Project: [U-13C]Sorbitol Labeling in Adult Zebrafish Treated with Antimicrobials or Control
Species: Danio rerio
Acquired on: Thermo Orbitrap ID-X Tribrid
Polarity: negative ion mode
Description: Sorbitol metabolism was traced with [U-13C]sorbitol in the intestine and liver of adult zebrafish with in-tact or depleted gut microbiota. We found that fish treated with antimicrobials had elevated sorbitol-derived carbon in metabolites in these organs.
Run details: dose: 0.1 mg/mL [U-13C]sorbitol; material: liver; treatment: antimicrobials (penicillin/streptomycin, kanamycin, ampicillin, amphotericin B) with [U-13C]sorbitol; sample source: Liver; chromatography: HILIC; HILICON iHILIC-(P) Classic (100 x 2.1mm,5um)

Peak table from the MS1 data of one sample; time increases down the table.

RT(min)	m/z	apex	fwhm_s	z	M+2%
13.65	174.976	4.7e3	7	-	-
13.65	514.844	4.3e3	5	-	-
13.65	338.950	3.1e3	6	-	-
13.65	178.972	3.0e3	11	-	-
13.65	174.992	3.0e3	9	-	-
13.66	316.898	7.1e3	8	-	-
13.66	224.025	5.6e3	10	-	-
13.66	200.947	5.4e3	5	-	-
13.66	68.996	5.0e3	2	-	-
13.66	278.989	4.6e3	3	-	-
13.66	257.963	3.7e3	14	-	-
13.66	306.027	3.3e3	10	-	-
13.67	94.981	6.3e3	10	-	-
13.67	262.955	4.2e3	8	-	-
13.67	292.927	3.1e3	15	-	-
13.68	387.027	5.5e3	7	-	-
13.68	174.884	4.5e3	4	-	-
13.68	458.922	3.9e3	7	-	-
13.68	143.107	3.3e3	12	-	-
13.69	305.024	4.8e4	8	1	-
13.69	119.038	7.8e3	10	-	-
13.69	345.016	6.0e3	9	-	-
13.69	498.870	5.6e3	9	-	-
13.69	116.972	5.4e3	11	-	-
13.69	442.949	4.7e3	8	-	-
13.69	257.965	4.3e3	6	-	-
13.69	262.957	3.4e3	10	-	-
13.69	403.001	3.3e3	11	-	-
13.69	157.125	3.1e3	5	-	-
13.70	360.945	2.5e4	10	-	-
13.70	142.996	9.1e3	15	-	-
13.70	197.942	5.0e3	7	-	-
13.70	82.003	4.6e3	9	-	-
13.70	398.901	3.8e3	7	-	-
13.70	127.996	3.7e3	6	-	-
13.70	116.973	3.3e3	5	-	-
13.70	181.009	4.2e4	11	-	-
13.70	182.990	1.1e4	16	-	-
13.70	146.966	8.8e3	11	-	-
13.70	246.981	7.8e3	9	-	-
13.70	157.996	5.9e3	3	-	-
13.70	120.039	5.2e3	3	-	-
13.70	143.991	3.9e3	11	-	-
13.70	119.039	3.1e3	6	-	-
13.71	174.953	4.3e4	4	-	-
13.71	83.026	3.6e3	10	-	-
13.71	204.971	3.0e3	9	-	-
13.71	258.964	2.9e3	8	-	-
13.72	246.983	4.8e3	10	-	-
13.72	272.936	4.6e3	4	-	-
13.73	416.867	1.6e4	11	-	-
13.73	127.001	1.2e4	15	-	-
13.73	141.025	9.8e3	15	-	-
13.73	263.015	8.4e3	6	-	-
13.73	382.928	6.4e3	8	-	-
13.73	68.996	5.4e3	3	-	-
13.73	279.948	3.9e3	5	-	-
13.73	118.970	3.0e3	4	-	-
13.73	283.267	2.9e3	17	-	-
13.74	394.885	3.1e4	14	-	-
13.74	300.924	1.4e4	10	-	-
13.74	263.013	1.2e4	11	-	-
13.74	162.984	6.6e3	9	-	-
13.74	96.970	6.5e3	5	-	-
13.74	141.071	6.4e3	3	-	-
13.74	140.998	5.7e3	5	-	-
13.74	255.235	5.5e3	13	-	-
13.74	141.036	4.8e3	5	-	-
13.74	174.884	4.5e3	4	-	-
13.74	73.030	4.4e3	2	-	-
13.74	141.032	4.4e3	3	-	-
13.75	120.039	8.1e3	2	-	-
13.75	140.965	7.7e3	5	-	-
13.75	141.049	5.9e3	5	-	-
13.75	140.988	5.1e3	8	-	-
13.75	141.035	4.1e3	3	-	-
13.75	328.985	3.0e3	8	-	-
13.75	142.024	5.1e3	10	-	-
13.75	141.034	3.9e3	5	-	-
13.77	173.424	4.3e3	9	-	-
13.79	96.961	2.5e4	4	-	-
13.79	305.069	6.5e3	9	-	-
13.79	156.942	4.0e3	5	-	-
13.81	611.146	5.5e3	7	1	-
13.82	174.951	1.4e4	4	-	-
13.84	89.025	4.0e4	5	-	-
13.84	78.959	1.1e4	4	-	-
13.84	118.993	3.5e3	9	-	-
13.89	83.026	4.7e3	5	-	-
13.90	94.981	7.8e3	4	-	-
13.90	96.970	6.2e3	3	-	-
13.93	174.961	5.3e4	19	-	-
13.93	119.037	5.3e3	7	-	-
13.93	196.946	4.0e3	23	-	-
13.97	78.959	7.4e4	13	-	-
13.97	89.025	7.2e4	4	-	-
13.98	125.900	2.4e4	8	-	-
13.99	166.975	1.4e4	8	-	-
13.99	154.966	4.1e3	11	-	-
13.99	351.925	3.4e3	33	-	-
